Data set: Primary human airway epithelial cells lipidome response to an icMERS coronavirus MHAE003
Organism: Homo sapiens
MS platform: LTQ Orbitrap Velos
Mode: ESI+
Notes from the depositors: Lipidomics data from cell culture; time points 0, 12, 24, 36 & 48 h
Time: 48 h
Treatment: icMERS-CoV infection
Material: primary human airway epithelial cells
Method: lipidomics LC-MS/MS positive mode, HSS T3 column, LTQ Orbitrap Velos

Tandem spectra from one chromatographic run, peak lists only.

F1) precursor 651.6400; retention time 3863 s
{"mz": [95.086, 97.101, 98.105, 105.888, 109.101, 123.117, 133.019, 172.800, 364.103, 424.816, 442.650, 509.454], "intensity": [79.18, 80.05, 85.56, 62.79, 91.67, 100.00, 54.03, 57.59, 66.48, 70.95, 61.14, 77.93]}

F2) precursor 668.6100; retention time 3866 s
{"mz": [341.422, 365.388, 366.431, 367.427, 395.415, 464.696, 478.831, 482.736, 492.687, 494.766, 496.658, 506.778, 508.805, 510.720, 524.765, 538.690, 549.665, 552.807, 566.775, 612.665, 631.873, 632.890, 633.793, 634.424, 649.958, 650.888, 651.804], "intensity": [23.29, 13.27, 28.27, 21.01, 4.13, 2.46, 6.34, 2.17, 5.16, 2.61, 2.67, 2.32, 2.77, 10.25, 13.37, 15.34, 8.59, 9.27, 4.98, 6.58, 2.12, 8.17, 100.00, 3.50, 17.07, 72.17, 46.51]}

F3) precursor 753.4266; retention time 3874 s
{"mz": [265.328, 279.269, 340.113, 377.964, 641.762, 697.802, 734.806, 736.353], "intensity": [3.27, 2.17, 33.81, 3.21, 2.04, 29.00, 9.63, 100.00]}

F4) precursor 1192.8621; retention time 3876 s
{"mz": [365.699, 511.526, 535.645, 553.143, 561.791, 577.914, 591.896, 606.465, 614.797, 615.731, 618.608, 641.702, 642.753, 687.765, 689.076, 883.375, 929.128, 937.200, 1025.263, 1029.307, 1031.251, 1037.011, 1038.288, 1081.297, 1134.054, 1157.308, 1175.411, 1176.481], "intensity": [13.37, 11.93, 15.66, 22.66, 18.46, 11.96, 11.74, 39.51, 15.65, 28.76, 16.04, 15.71, 13.27, 12.59, 14.26, 12.22, 14.87, 13.47, 19.95, 19.64, 31.88, 12.32, 13.95, 14.99, 30.05, 13.31, 100.00, 14.30]}

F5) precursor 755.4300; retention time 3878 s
{"mz": [139.912, 198.910, 277.232, 305.911, 340.219, 341.271, 342.258, 366.451, 381.659, 382.769, 624.951, 695.705, 696.951, 698.188, 698.858, 700.080, 702.935, 735.988, 737.200, 738.523, 739.190], "intensity": [2.11, 2.29, 4.31, 2.21, 14.11, 8.70, 14.05, 2.88, 57.76, 2.82, 2.55, 2.73, 2.71, 2.87, 7.64, 5.02, 2.29, 3.80, 18.74, 100.00, 6.17]}

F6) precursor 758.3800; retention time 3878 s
{"mz": [184.073, 299.061, 367.320, 395.352, 758.383], "intensity": [100.00, 2.13, 6.37, 11.45, 39.16]}

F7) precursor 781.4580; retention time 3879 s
{"mz": [390.466, 443.688, 479.577, 481.686, 482.702, 508.766, 598.786, 606.814, 654.939, 655.936, 656.867, 657.987, 661.750, 664.978, 682.928, 683.840, 721.875, 722.835, 724.022, 724.899, 725.951, 737.837, 738.915, 745.583, 746.591, 762.954, 763.953, 764.903], "intensity": [18.05, 3.53, 4.77, 4.70, 4.05, 3.41, 3.08, 3.27, 3.69, 4.24, 100.00, 53.32, 2.86, 2.91, 3.49, 9.52, 29.03, 17.41, 5.07, 4.08, 15.26, 24.23, 12.78, 4.05, 2.85, 28.03, 35.69, 7.70]}

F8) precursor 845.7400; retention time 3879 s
{"mz": [184.091, 185.035, 186.104, 589.634, 660.928, 826.978, 827.961], "intensity": [100.00, 17.60, 5.31, 2.28, 12.23, 5.75, 25.44]}

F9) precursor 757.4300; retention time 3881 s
{"mz": [184.224, 341.371, 342.285, 343.132, 365.440, 390.458, 393.462, 489.678, 505.049, 602.859, 603.859, 616.927, 625.975, 628.768, 630.026, 669.948, 673.253, 683.957, 697.760, 698.718, 701.831, 721.330, 721.980, 725.059, 728.940, 738.814, 739.933, 740.670], "intensity": [11.37, 6.46, 17.44, 4.56, 15.75, 12.51, 13.28, 5.07, 5.47, 5.13, 5.11, 6.05, 6.99, 6.05, 5.55, 6.51, 5.88, 5.34, 25.02, 14.65, 19.19, 5.05, 8.29, 5.99, 6.77, 35.84, 100.00, 92.29]}

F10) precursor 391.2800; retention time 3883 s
{"mz": [105.140, 113.128, 133.074, 145.138, 149.061, 149.806, 159.057, 167.110, 191.201, 217.259, 219.263, 260.129, 261.211, 277.694, 279.258, 279.915, 373.433, 374.270], "intensity": [2.19, 24.48, 3.16, 2.95, 100.00, 3.28, 2.63, 22.64, 4.21, 2.26, 2.31, 3.46, 19.98, 2.36, 99.46, 3.14, 21.62, 3.13]}

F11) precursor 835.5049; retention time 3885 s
{"mz": [95.085, 146.982, 184.073, 185.077, 252.268, 264.268, 265.272, 278.283, 279.288, 280.300, 282.279, 283.282, 292.300, 293.303, 310.310, 486.533, 551.629, 552.608, 583.835, 622.630, 652.599, 655.655, 656.667, 657.677, 673.664, 692.137, 748.494, 776.595], "intensity": [2.33, 11.29, 18.43, 3.13, 8.02, 62.89, 20.42, 9.38, 5.54, 12.95, 7.08, 3.35, 100.00, 45.83, 9.75, 2.63, 3.51, 3.70, 2.40, 2.49, 68.02, 2.78, 4.25, 4.92, 3.08, 2.76, 10.88, 26.76]}

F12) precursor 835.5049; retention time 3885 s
{"mz": [184.219, 265.329, 436.661, 472.658, 606.855, 642.968, 643.946, 652.862, 653.814, 654.922, 655.911, 657.031, 657.958, 672.906, 673.975, 733.972, 748.845, 774.991, 776.094, 776.886, 777.999, 780.010, 792.054, 799.789, 806.951, 817.155, 818.013, 818.990], "intensity": [3.41, 5.15, 3.15, 2.49, 2.51, 5.26, 3.69, 3.28, 4.52, 100.00, 82.08, 14.31, 10.31, 32.59, 19.38, 5.63, 11.43, 3.44, 9.52, 92.24, 3.45, 11.52, 5.51, 3.35, 2.55, 13.48, 15.72, 2.96]}
